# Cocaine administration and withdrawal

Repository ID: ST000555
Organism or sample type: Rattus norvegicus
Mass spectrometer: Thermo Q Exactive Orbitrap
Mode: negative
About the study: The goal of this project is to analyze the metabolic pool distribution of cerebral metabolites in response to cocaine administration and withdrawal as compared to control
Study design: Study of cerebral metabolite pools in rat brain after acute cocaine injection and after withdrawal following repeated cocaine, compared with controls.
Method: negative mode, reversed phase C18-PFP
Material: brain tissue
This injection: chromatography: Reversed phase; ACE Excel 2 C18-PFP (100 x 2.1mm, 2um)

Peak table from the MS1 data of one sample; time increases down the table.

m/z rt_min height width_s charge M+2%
194.1 1.42 4.5e4 2 1 -
243.0 1.43 1.2e6 2 1 2
486.9 1.43 5.4e5 2 1 5
111.0 1.43 4.8e5 2 - -
344.1 1.43 6.6e4 2 1 -
587.9 1.43 6.4e4 1 1 7
386.2 1.43 4.4e4 1 1 -
133.1 1.44 8.6e5 2 1 -
393.1 1.44 9.2e4 2 1 13
377.0 1.44 8.5e4 2 1 -
130.0 1.44 1.0e6 2 1 -
374.0 1.44 9.4e4 2 1 -
422.9 1.44 7.6e4 2 1 6
179.1 1.44 7.4e4 2 1 -
461.9 1.45 1.1e5 2 1 5
553.8 1.45 6.7e4 1 1 10
310.0 1.46 6.7e4 2 1 9
218.1 1.46 1.9e6 2 1 2
437.0 1.46 5.5e5 2 1 4
232.0 1.47 5.9e4 2 1 5
257.2 1.48 4.8e4 2 1 -
384.2 1.49 8.6e4 2 1 -
204.1 1.49 8.4e4 2 1 -
247.1 1.50 8.8e4 2 1 6
443.2 1.51 2.6e5 2 1 6
314.1 1.53 7.7e4 2 1 -
405.1 1.56 2.3e5 2 1 4
673.1 1.56 1.3e5 1 1 7
802.3 1.56 4.3e4 3 - -
267.1 1.57 2.5e6 2 1 2
535.0 1.57 3.9e5 2 1 6
802.9 1.57 2.8e5 2 1 11
275.1 1.57 1.2e5 2 1 4
429.2 1.59 9.8e4 2 1 5
697.1 1.59 6.1e4 1 1 7
283.1 1.59 1.5e5 3 1 3
380.2 1.60 1.4e5 2 1 4
282.1 1.62 8.2e5 2 - -
170.0 1.62 1.0e5 2 1 -
412.1 1.62 8.8e4 2 1 7
565.0 1.62 8.6e4 2 1 -
848.0 1.62 6.8e4 2 1 9
203.0 1.62 1.0e5 2 1 8
344.1 1.66 6.3e4 2 1 4
210.0 1.68 1.2e5 2 1 3
274.1 1.68 1.1e5 2 1 4
484.9 1.68 4.2e4 2 1 9
933.4 1.69 5.2e4 2 1 -
176.0 1.70 5.4e4 3 1 5
250.1 1.70 4.3e4 2 - -
369.2 1.72 1.6e5 2 1 4
314.1 1.72 5.7e4 2 1 -
410.2 1.75 4.5e4 3 - -
416.2 1.77 9.2e4 2 1 12
279.1 1.77 5.7e4 2 1 -
426.2 1.78 6.2e4 2 1 8
208.1 1.78 5.1e4 2 1 -
369.2 1.80 2.0e5 2 1 3
585.0 1.82 6.2e5 2 1 6
292.1 1.82 5.7e5 2 1 2
207.1 1.82 1.1e5 2 - -
584.4 1.82 7.7e4 2 - -
202.1 1.82 4.6e4 2 1 -
281.1 1.83 4.9e4 2 1 -
233.0 1.84 3.7e5 2 1 6
243.1 1.84 5.8e4 2 1 7
296.1 1.86 1.1e5 2 1 4
364.2 1.86 7.7e4 2 1 9
411.1 1.89 5.7e4 2 1 -
453.3 1.90 5.6e4 2 - -
220.1 1.92 5.8e4 2 1 -
172.1 1.93 1.1e6 2 1 1
249.1 1.93 5.6e4 2 1 -
345.0 1.93 4.6e4 2 1 7
188.1 1.94 2.1e5 2 1 -
171.3 1.94 9.0e4 2 - -
549.2 1.94 7.6e4 2 1 -
368.2 1.95 4.9e4 2 - -
369.2 1.95 4.3e4 2 1 10
164.0 1.96 1.4e6 2 1 1
683.1 1.96 5.7e4 2 1 12
328.8 1.96 5.7e4 2 1 -
274.0 1.96 6.2e5 2 1 6
434.1 1.96 7.3e4 2 1 10
217.0 1.97 1.1e5 2 - -
266.0 2.00 6.4e4 2 1 5
345.2 2.03 8.2e4 2 1 7
173.0 2.07 1.1e5 2 1 12
518.2 2.07 2.4e5 2 1 6
258.0 2.07 1.8e5 2 1 7
235.1 2.07 1.5e5 2 1 3
754.1 2.07 5.8e4 2 1 11
777.1 2.07 4.5e4 2 1 16
188.0 2.12 6.1e5 2 1 1
144.0 2.12 7.7e4 2 1 -
326.1 2.13 2.4e5 2 1 3
515.0 2.13 1.4e5 2 1 8
653.0 2.13 5.4e4 2 1 7
544.9 2.14 4.5e4 1 - -
683.0 2.15 8.6e4 2 1 16
